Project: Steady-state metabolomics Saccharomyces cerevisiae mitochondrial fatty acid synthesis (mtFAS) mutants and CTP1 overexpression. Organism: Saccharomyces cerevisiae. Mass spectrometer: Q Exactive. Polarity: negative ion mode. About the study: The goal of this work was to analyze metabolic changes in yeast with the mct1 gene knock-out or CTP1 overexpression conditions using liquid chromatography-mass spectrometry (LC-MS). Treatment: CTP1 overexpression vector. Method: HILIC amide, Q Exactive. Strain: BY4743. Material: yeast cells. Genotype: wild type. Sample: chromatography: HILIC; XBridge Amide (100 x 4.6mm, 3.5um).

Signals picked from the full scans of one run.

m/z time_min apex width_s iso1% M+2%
117.021 2.63 6.1e6 1 - -
149.047 2.63 5.7e6 1 - -
274.076 2.63 5.1e6 1 - -
148.063 2.63 5.0e6 1 - -
450.263 2.63 4.8e6 1 20 -
87.009 2.63 4.4e6 1 - -
134.048 2.63 4.4e6 1 - -
223.074 2.63 4.4e6 1 - -
202.074 2.63 4.3e6 1 - -
82.041 2.63 4.2e6 1 - -
95.025 2.63 4.1e6 1 - -
124.052 2.63 4.1e6 1 - -
161.084 2.63 4.1e6 1 - -
188.058 2.63 4.0e6 1 - -
173.083 2.63 3.9e6 1 - -
150.031 2.63 3.9e6 1 - -
214.074 2.63 3.9e6 1 - -
199.074 2.63 3.8e6 1 - -
212.094 2.63 3.7e6 1 - -
187.074 2.63 3.7e6 1 - -
108.021 2.63 3.6e6 1 - -
99.020 2.63 3.6e6 1 - -
146.048 2.63 3.6e6 1 - -
185.083 2.63 3.6e6 1 - -
146.073 2.63 3.4e6 1 - -
121.041 2.63 3.4e6 1 - -
227.105 2.63 3.3e6 1 - -
184.044 2.63 3.3e6 1 - -
123.020 2.63 3.3e6 1 - -
162.079 2.63 3.1e6 1 - -
104.026 2.63 3.1e6 1 - -
162.068 2.63 3.1e6 1 - -
160.063 2.63 3.1e6 1 - -
189.078 2.63 3.1e6 1 - -
110.036 2.63 3.0e6 1 - -
111.020 2.63 3.0e6 1 - -
164.047 2.63 3.0e6 1 - -
147.068 2.63 9.2e6 1 - -
85.005 2.63 5.2e6 1 - -
118.005 2.63 4.0e6 1 - -
135.032 2.63 3.9e6 1 - -
93.021 2.63 3.3e6 1 - -
354.089 2.65 4.4e6 1 - -
116.929 2.65 1.2e7 1 - -
132.057 2.65 8.8e6 1 - -
133.052 2.65 7.9e6 1 - -
147.068 2.65 7.2e6 1 - -
96.961 2.65 6.7e6 1 - -
118.005 2.65 6.3e6 1 - -
158.047 2.65 6.1e6 1 - -
148.052 2.65 6.0e6 1 - -
144.057 2.65 4.9e6 1 - -
163.063 2.65 4.7e6 1 - -
136.052 2.65 4.6e6 1 - -
175.063 2.65 4.5e6 1 - -
135.032 2.65 4.3e6 1 - -
134.048 2.65 4.0e6 1 - -
149.047 2.65 3.9e6 1 - -
146.047 2.65 3.8e6 1 - -
188.058 2.65 3.6e6 1 - -
174.042 2.65 3.1e6 1 - -
135.020 2.65 3.1e6 1 - -
121.052 2.67 1.5e7 2 - -
92.026 2.67 1.2e7 1 - -
171.068 2.67 1.0e7 2 - -
147.067 2.67 1.0e7 1 - -
159.068 2.67 8.8e6 2 - -
96.961 2.67 8.1e6 1 - -
91.030 2.67 7.9e6 1 - -
85.005 2.67 6.7e6 3 - -
108.021 2.67 6.0e6 1 - -
95.025 2.67 4.5e6 1 - -
82.041 2.67 3.9e6 1 - -
110.036 2.67 3.6e6 1 - -
99.021 2.67 3.5e6 2 - -
149.061 2.68 1.3e7 1 - -
354.089 2.68 1.3e7 1 26 -
132.057 2.68 1.2e7 1 - -
133.052 2.68 1.2e7 1 - -
146.036 2.68 1.0e7 2 8 -
186.079 2.68 1.0e7 2 8 -
117.021 2.68 9.8e6 2 - -
107.026 2.68 9.7e6 1 - -
155.037 2.68 9.7e6 2 8 4
118.005 2.68 9.7e6 1 - -
147.032 2.68 9.3e6 2 - -
159.032 2.68 8.9e6 2 - -
148.052 2.68 8.6e6 1 - -
158.048 2.68 8.4e6 2 - -
173.047 2.68 8.4e6 2 - -
87.009 2.68 8.3e6 1 - -
161.047 2.68 7.9e6 2 - -
134.895 2.68 7.1e6 1 - -
144.057 2.68 7.0e6 1 - -
93.021 2.68 6.9e6 2 - -
182.047 2.68 6.9e6 2 - -
136.052 2.68 6.8e6 2 - -
198.079 2.68 6.8e6 2 - -
184.063 2.68 6.8e6 2 8 -
135.032 2.68 6.6e6 1 - -
163.063 2.68 6.5e6 1 - -
225.090 2.68 6.3e6 2 - -
175.063 2.68 6.2e6 1 - -
146.048 2.68 6.2e6 1 - -
148.063 2.68 6.2e6 2 - -
211.074 2.68 6.2e6 1 - -
297.134 2.68 6.1e6 1 - -
213.090 2.68 6.1e6 2 - -
111.020 2.68 6.0e6 1 - -
196.063 2.68 6.0e6 2 - -
187.063 2.68 5.9e6 1 - -
149.047 2.68 5.8e6 1 - -
145.087 2.68 5.7e6 1 - -
202.074 2.68 5.5e6 1 - -
188.058 2.68 5.2e6 1 - -
132.021 2.68 5.2e6 2 - -
94.005 2.68 5.1e6 1 - -
169.052 2.68 5.1e6 2 - -
200.058 2.68 5.1e6 1 - -
162.031 2.68 5.0e6 1 - -
170.048 2.68 5.0e6 2 - -
150.031 2.68 4.9e6 1 - -
123.020 2.68 4.8e6 1 - -
450.263 2.68 4.6e6 1 - -
237.090 2.68 4.5e6 1 - -
136.016 2.68 4.5e6 1 - -
252.100 2.68 4.5e6 1 - -
134.048 2.68 4.4e6 1 - -
174.079 2.68 4.4e6 1 - -
223.074 2.68 4.3e6 2 - -
174.042 2.68 4.2e6 1 - -
214.074 2.68 4.2e6 1 - -
101.025 2.68 4.2e6 1 - -
124.052 2.68 4.1e6 1 - -
173.084 2.68 4.1e6 1 - -
210.079 2.68 4.1e6 2 - -
187.074 2.68 4.1e6 1 - -
121.041 2.68 4.1e6 1 - -
189.042 2.68 4.0e6 1 - -
97.005 2.68 4.0e6 2 - -
200.094 2.68 4.0e6 1 - -
135.020 2.68 3.9e6 1 - -
124.016 2.68 3.9e6 2 - -
274.076 2.68 3.9e6 3 - -
183.068 2.68 3.8e6 1 - -
113.061 2.68 3.8e6 2 - -
175.026 2.68 3.7e6 1 - -
212.058 2.68 3.7e6 1 - -
160.063 2.68 3.6e6 1 - -
199.074 2.68 3.6e6 2 - -
246.044 2.68 3.6e6 1 - -
185.083 2.68 3.6e6 1 - -
161.084 2.68 3.6e6 1 - -
164.047 2.68 3.6e6 1 - -
189.078 2.68 3.4e6 1 - -
191.058 2.68 3.4e6 1 - -
197.058 2.68 3.4e6 1 - -
212.094 2.68 3.3e6 1 - -
186.042 2.68 3.2e6 1 - -
138.031 2.68 3.1e6 1 - -
133.016 2.68 3.1e6 2 - -
199.063 2.68 3.1e6 1 - -
183.032 2.68 3.0e6 2 - -
239.105 2.68 3.0e6 2 - -
177.079 2.68 3.0e6 1 - -
135.068 2.68 3.0e6 1 - -
118.016 2.68 2.9e6 1 - -
123.020 2.71 4.5e6 1 - -
82.041 2.71 3.3e6 1 - -
147.067 2.71 1.1e7 1 - -
118.005 2.71 9.2e6 1 - -
117.021 2.71 8.9e6 1 - -
85.005 2.71 8.7e6 1 - -
131.072 2.71 8.3e6 1 - -
107.026 2.71 7.9e6 1 - -
354.089 2.71 7.9e6 1 - -
145.087 2.71 5.8e6 1 - -
146.047 2.71 5.7e6 1 - -
111.020 2.71 5.6e6 1 - -
135.032 2.71 5.3e6 1 - -
113.061 2.71 5.2e6 1 - -
101.025 2.71 5.2e6 1 - -
93.021 2.71 4.9e6 2 - -
94.005 2.71 4.9e6 1 - -
165.056 2.71 4.6e6 1 - -
97.005 2.71 4.2e6 1 - -
135.020 2.71 4.2e6 1 - -
427.322 2.71 4.2e6 1 - -
148.063 2.71 4.1e6 1 - -
136.016 2.71 3.5e6 1 - -
135.971 2.71 3.5e6 1 - -
110.036 2.71 3.5e6 1 - -
94.981 2.71 3.5e6 1 - -
121.030 2.71 3.2e6 2 - -
175.026 2.71 3.2e6 1 - -
246.044 2.71 2.9e6 1 - -
131.072 2.73 8.4e6 2 - -
149.061 2.73 6.1e6 2 - -
126.002 2.73 4.1e6 2 - -
121.030 2.73 3.6e6 3 - -
94.005 2.73 3.3e6 2 - -
135.971 2.73 3.0e6 4 - -
133.052 2.74 9.6e6 2 - -
128.018 2.74 5.0e6 2 11 -
82.041 2.74 4.4e6 1 - -
241.073 2.75 1.2e7 2 - -
96.961 2.75 8.7e6 3 - -
335.108 2.75 7.5e6 1 - -
355.110 2.75 5.3e6 2 - -
277.123 2.75 4.8e6 1 - -
299.140 2.75 4.8e6 2 - -
134.047 2.75 4.6e6 2 - -
116.051 2.75 4.0e6 2 - -
291.100 2.75 3.1e6 1 - -
141.021 2.75 6.7e6 9 - -
134.895 2.76 1.2e7 6 - -
136.892 2.76 4.1e6 6 - -
273.090 2.76 1.4e7 2 20 -
450.263 2.76 6.7e6 1 21 -
134.047 2.76 5.4e6 1 - -
535.316 2.76 5.2e6 1 - -
552.331 2.76 4.5e6 2 38 -
101.025 2.76 4.4e6 4 - -
478.294 2.76 3.5e6 2 - -
82.030 2.78 4.0e6 3 - -
333.111 2.79 1.3e7 1 19 -
343.140 2.79 1.0e7 1 - -
340.140 2.79 5.3e6 2 - -
357.156 2.79 4.7e6 1 - -
134.048 2.79 4.6e6 1 - -
277.123 2.79 4.0e6 1 - -
113.061 2.79 4.7e6 2 - -
92.026 2.81 1.4e7 4 - -
82.041 2.81 8.3e6 3 - -
108.021 2.81 5.1e6 7 - -
104.026 2.81 4.5e6 3 - -
111.020 2.81 4.5e6 3 - -
132.021 2.81 4.3e6 7 - -
99.020 2.81 3.9e6 4 - -
102.010 2.81 3.5e6 3 - -
138.031 2.81 3.2e6 4 - -
119.037 2.81 3.1e6 4 - -
79.030 2.81 3.0e6 9 - -
97.041 2.81 3.0e6 3 - -
107.038 2.81 3.0e6 3 - -
125.036 2.81 3.0e6 3 - -
124.016 2.81 3.2e6 8 - -
450.263 2.82 8.0e6 2 22 -
333.111 2.82 7.1e6 2 - -
535.316 2.82 5.4e6 3 - -
552.331 2.82 4.6e6 2 - -
771.530 2.82 4.2e6 1 45 -
788.545 2.82 4.0e6 1 36 -
280.132 2.82 3.1e6 2 - -
134.048 2.83 9.2e6 2 - -
85.005 2.83 8.3e6 10 - -
113.061 2.83 5.6e6 1 - -
87.009 2.83 4.7e6 1 - -
131.072 2.83 4.0e6 1 - -
82.041 2.87 9.6e6 2 - -
149.084 2.87 5.1e6 1 - -
294.111 2.87 4.6e6 3 - -
176.083 2.87 4.4e6 2 - -
175.099 2.87 4.3e6 1 - -
303.111 2.87 4.1e6 1 - -
319.142 2.87 4.1e6 4 - -
215.094 2.87 3.9e6 6 - -
135.020 2.87 3.6e6 7 - -
332.138 2.87 3.3e6 3 - -
478.294 2.88 4.0e6 2 - -
450.263 2.88 6.3e6 2 - -
552.331 2.88 5.8e6 3 - -
535.316 2.88 5.7e6 2 - -
538.315 2.88 4.1e6 2 - -
686.477 2.88 3.8e6 1 42 -
161.084 2.90 1.5e7 3 - -
169.052 2.90 1.1e7 6 - -
82.041 2.90 1.1e7 2 - -
188.094 2.90 1.0e7 2 - -
123.057 2.90 9.7e6 3 - -
96.057 2.90 9.6e6 2 - -
148.063 2.90 7.9e6 2 - -
162.079 2.90 7.9e6 3 - -
199.074 2.90 7.1e6 5 - -
82.030 2.90 6.8e6 2 - -
201.090 2.90 6.6e6 3 - -
81.046 2.90 6.2e6 2 - -
134.073 2.90 5.8e6 3 - -
149.084 2.90 4.2e6 2 - -
134.060 2.90 3.9e6 3 - -
165.078 2.90 3.8e6 2 - -
97.041 2.90 3.6e6 3 - -
171.032 2.90 3.5e6 3 - -
176.058 2.90 3.4e6 3 - -
110.073 2.90 3.3e6 3 - -
121.060 2.90 3.1e6 3 - -
209.083 2.90 3.0e6 3 - -
94.041 2.91 4.2e6 2 - -
87.009 2.92 5.3e6 1 - -
82.030 2.92 5.1e6 1 - -
113.061 2.92 4.1e6 2 - -
155.037 2.94 1.4e7 4 - -
266.116 2.94 1.2e7 1 - -
251.105 2.94 9.6e6 2 - -
199.074 2.94 9.6e6 1 - -
278.116 2.94 9.2e6 2 - -
264.100 2.94 8.8e6 1 - -
195.068 2.94 7.4e6 1 - -
249.089 2.94 7.0e6 1 - -
254.116 2.94 6.6e6 2 - -
292.132 2.94 6.2e6 1 - -
170.073 2.94 6.1e6 2 - -
222.079 2.94 6.0e6 2 - -
263.105 2.94 6.0e6 1 - -
282.111 2.94 5.8e6 2 - -
226.110 2.94 5.7e6 3 - -
202.110 2.94 5.6e6 1 - -
230.105 2.94 5.5e6 2 - -
268.132 2.94 5.5e6 2 - -
213.078 2.94 5.3e6 2 - -
176.094 2.94 5.3e6 1 - -
307.142 2.94 5.2e6 1 - -
269.116 2.94 5.2e6 2 - -
236.094 2.94 5.1e6 1 - -
279.111 2.94 5.1e6 1 - -
290.116 2.94 5.1e6 1 - -
303.111 2.94 4.9e6 2 - -
187.099 2.94 4.7e6 1 - -
296.127 2.94 4.4e6 2 - -
319.142 2.94 4.3e6 1 - -
154.041 2.94 4.1e6 2 - -
279.100 2.94 4.1e6 2 - -
254.105 2.94 4.0e6 1 - -
144.044 2.94 3.9e6 8 - -
346.153 2.94 3.8e6 2 - -
344.137 2.94 3.8e6 3 - -
131.062 2.94 3.7e6 2 - -
277.121 2.94 3.7e6 1 - -
306.111 2.94 3.7e6 2 - -
147.057 2.94 3.7e6 5 - -
331.142 2.94 3.6e6 2 - -
309.122 2.94 3.6e6 2 - -
228.101 2.94 3.4e6 1 - -
321.158 2.94 3.2e6 4 - -
358.153 2.94 3.1e6 2 - -
307.106 2.94 3.1e6 3 - -
335.137 2.94 3.1e6 2 - -
160.088 2.94 3.1e6 1 - -
333.158 2.94 3.0e6 3 - -
267.136 2.94 3.0e6 1 - -
330.122 2.94 3.0e6 1 - -
289.096 2.94 3.0e6 1 - -
134.048 2.95 1.3e7 7 - -
197.083 2.95 6.8e6 2 - -
253.121 2.95 6.6e6 1 - -
280.132 2.95 6.6e6 2 - -
214.110 2.95 6.5e6 2 - -
241.121 2.95 6.5e6 1 - -
535.316 2.95 5.5e6 2 33 -
265.121 2.95 5.1e6 1 - -
293.127 2.95 5.0e6 2 - -
257.116 2.95 4.5e6 2 - -
332.138 2.95 4.3e6 2 - -
317.127 2.95 3.9e6 1 - -
267.111 2.95 3.6e6 1 - -
229.121 2.95 3.4e6 2 - -
294.147 2.95 3.4e6 4 - -
321.122 2.95 3.4e6 1 - -
242.116 2.95 3.2e6 1 - -
281.127 2.95 3.2e6 2 - -
82.030 2.97 4.4e6 3 - -
107.038 2.97 4.0e6 1 - -
450.263 2.98 5.9e6 2 - -
552.331 2.98 4.7e6 2 33 -
535.316 2.98 5.8e6 2 - -
538.315 2.98 3.9e6 2 - -
210.079 3.00 1.5e7 3 - -
237.090 3.00 1.4e7 3 - -
252.100 3.00 1.4e7 3 11 -
185.083 3.00 1.2e7 3 - -
239.105 3.00 1.2e7 3 - -
212.094 3.00 1.2e7 3 - -
155.037 3.00 1.2e7 3 - -
182.047 3.00 1.1e7 4 - -
227.105 3.00 1.1e7 2 10 -
89.015 3.00 1.1e7 51 - -
266.116 3.00 1.0e7 2 - -
223.074 3.00 9.6e6 2 - -
82.041 3.00 9.5e6 2 - -
214.074 3.00 9.4e6 3 - -
228.089 3.00 9.1e6 3 - -
224.094 3.00 8.2e6 3 - -
243.100 3.00 7.2e6 2 - -
170.047 3.00 7.0e6 3 - -
264.100 3.00 7.0e6 2 - -
251.105 3.00 6.9e6 2 - -
199.063 3.00 6.9e6 3 - -
158.073 3.00 6.7e6 3 - -
238.085 3.00 6.6e6 1 - -
187.074 3.00 6.4e6 3 - -
